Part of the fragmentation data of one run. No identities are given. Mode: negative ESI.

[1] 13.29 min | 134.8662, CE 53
50.9284[9%], 59.0137[11%], 75.0090[37%], 89.0248[13%], 134.8667[100%]

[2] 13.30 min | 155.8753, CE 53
57.9755[100%], 101.0690[16%], 120.9410[15%], 155.8751[29%]

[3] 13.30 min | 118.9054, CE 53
57.5618[91%], 79.0928[91%], 89.3407[100%], 113.6488[90%], 116.4741[81%]

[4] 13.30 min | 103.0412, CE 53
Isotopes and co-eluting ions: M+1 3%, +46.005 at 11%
50.2747[65%], 57.4352[64%], 66.4342[66%], 66.4787[77%], 74.0247[100%]
75.4877[93%], 76.6121[87%], 95.6629[85%], 99.5992[78%], 101.4807[94%]

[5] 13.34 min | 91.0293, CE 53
69.1901[44%], 77.9422[40%], 79.3730[42%], 82.3914[36%], 91.0294[100%]

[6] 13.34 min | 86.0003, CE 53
51.8643[19%], 54.5965[18%], 55.9188[20%], 56.7300[22%], 65.1673[20%]
65.4359[20%], 86.0002[100%]

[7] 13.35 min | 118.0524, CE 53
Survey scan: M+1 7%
58.2078[27%], 72.6586[29%], 73.0665[26%], 74.0249[100%], 85.0139[27%]

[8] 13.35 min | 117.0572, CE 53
71.0504[38%], 77.0347[35%], 87.0453[34%], 97.0653[31%], 99.9269[100%]
101.9452[34%], 117.0569[33%]

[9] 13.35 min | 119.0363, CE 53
69.8277[100%]

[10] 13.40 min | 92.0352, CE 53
58.3475[7%], 74.0241[7%], 74.8448[7%], 92.0353[100%]

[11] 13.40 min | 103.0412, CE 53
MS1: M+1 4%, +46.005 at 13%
57.0343[39%], 59.0137[100%], 73.0296[45%], 103.0412[88%]

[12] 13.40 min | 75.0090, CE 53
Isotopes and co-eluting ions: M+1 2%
57.6105[8%], 58.3051[9%], 61.3606[9%], 70.5542[8%], 75.0089[100%]

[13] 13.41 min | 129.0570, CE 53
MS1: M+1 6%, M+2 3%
50.1801[51%], 51.8819[49%], 54.5664[45%], 56.5283[45%], 82.8102[50%]
85.0665[100%]

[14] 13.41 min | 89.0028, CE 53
71.0139[100%], 87.0094[59%]

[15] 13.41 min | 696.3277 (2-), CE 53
184.8935[31%], 245.3581[34%], 358.8017[34%], 481.1513[32%], 696.3306[100%]

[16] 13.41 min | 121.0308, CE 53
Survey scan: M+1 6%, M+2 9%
50.2750[28%], 52.2882[30%], 56.0117[29%], 63.2798[31%], 70.7679[33%]
93.1285[37%], 121.0312[100%]

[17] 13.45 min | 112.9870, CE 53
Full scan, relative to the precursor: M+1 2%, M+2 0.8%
51.8131[12%], 68.9958[100%], 82.9964[14%], 85.0300[19%], 99.3592[12%]
107.7228[14%]

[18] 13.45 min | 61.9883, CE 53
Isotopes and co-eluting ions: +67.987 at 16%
61.9883[100%]

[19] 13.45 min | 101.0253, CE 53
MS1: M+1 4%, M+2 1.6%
55.9983[30%], 59.0136[62%], 62.0027[28%], 71.0139[31%], 73.0298[100%]
83.9191[35%], 89.0769[35%], 90.1040[29%], 101.0256[84%]

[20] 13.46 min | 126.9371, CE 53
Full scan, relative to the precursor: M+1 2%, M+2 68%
51.9422[34%], 54.5338[35%], 70.5766[30%], 80.7681[33%], 82.9463[68%]
91.9731[100%]

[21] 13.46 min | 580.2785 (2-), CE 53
95.4165[46%], 263.7070[47%], 275.0422[53%], 511.9016[52%], 571.2850[49%]
580.2789[100%], 593.9133[49%], 640.2643[53%], 841.9382[58%], 1043.0577[54%]

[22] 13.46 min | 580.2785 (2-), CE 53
88.0410[47%], 94.7274[41%], 139.4703[52%], 164.4981[44%], 201.7185[44%]
228.1328[42%], 391.6478[44%], 510.6941[49%], 525.7757[44%], 580.2803[100%]
771.5870[48%], 973.5911[54%]

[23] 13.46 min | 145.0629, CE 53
51.0283[23%], 51.6427[20%], 56.4047[26%], 65.5009[23%], 91.9751[100%]
117.8525[25%]

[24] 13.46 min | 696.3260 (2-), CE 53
105.4816[86%], 127.4544[82%], 176.7992[95%], 203.9370[75%], 280.4812[92%]
336.0976[86%], 434.6640[100%], 554.7786[90%], 1096.2938[87%], 1241.6128[98%]

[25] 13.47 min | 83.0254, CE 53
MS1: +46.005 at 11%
54.1525[28%], 55.7923[37%], 58.2550[35%], 62.6274[30%], 80.5005[36%]
83.0255[100%]

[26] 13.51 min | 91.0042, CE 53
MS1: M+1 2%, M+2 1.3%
54.0274[92%], 81.1903[100%]

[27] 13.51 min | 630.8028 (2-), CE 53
91.9752[45%], 95.7059[27%], 96.0099[32%], 133.0391[29%], 158.6065[25%]
630.8054[100%]

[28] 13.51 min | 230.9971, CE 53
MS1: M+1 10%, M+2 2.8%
50.5686[79%], 60.6899[94%], 79.2485[96%], 115.4085[94%], 175.9757[100%]

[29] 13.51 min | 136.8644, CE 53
75.9184[25%], 84.9299[21%], 91.9744[73%], 93.0355[84%], 122.0876[21%]
136.8639[100%]

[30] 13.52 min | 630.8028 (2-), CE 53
88.0409[45%], 92.8082[28%], 96.0101[29%], 119.7508[23%], 120.8436[23%]
159.1745[32%], 174.6246[25%], 180.6302[24%], 195.9222[28%], 305.1635[27%]
336.0458[27%], 340.8459[28%], 416.0260[28%], 513.4067[29%], 630.8024[100%]

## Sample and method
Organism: Rattus norvegicus
MS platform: Thermo Q Exactive Orbitrap
Health: control (group housed)
Treatment: vehicle (saline)
Material: serum
Time: 3 weeks treatment
Run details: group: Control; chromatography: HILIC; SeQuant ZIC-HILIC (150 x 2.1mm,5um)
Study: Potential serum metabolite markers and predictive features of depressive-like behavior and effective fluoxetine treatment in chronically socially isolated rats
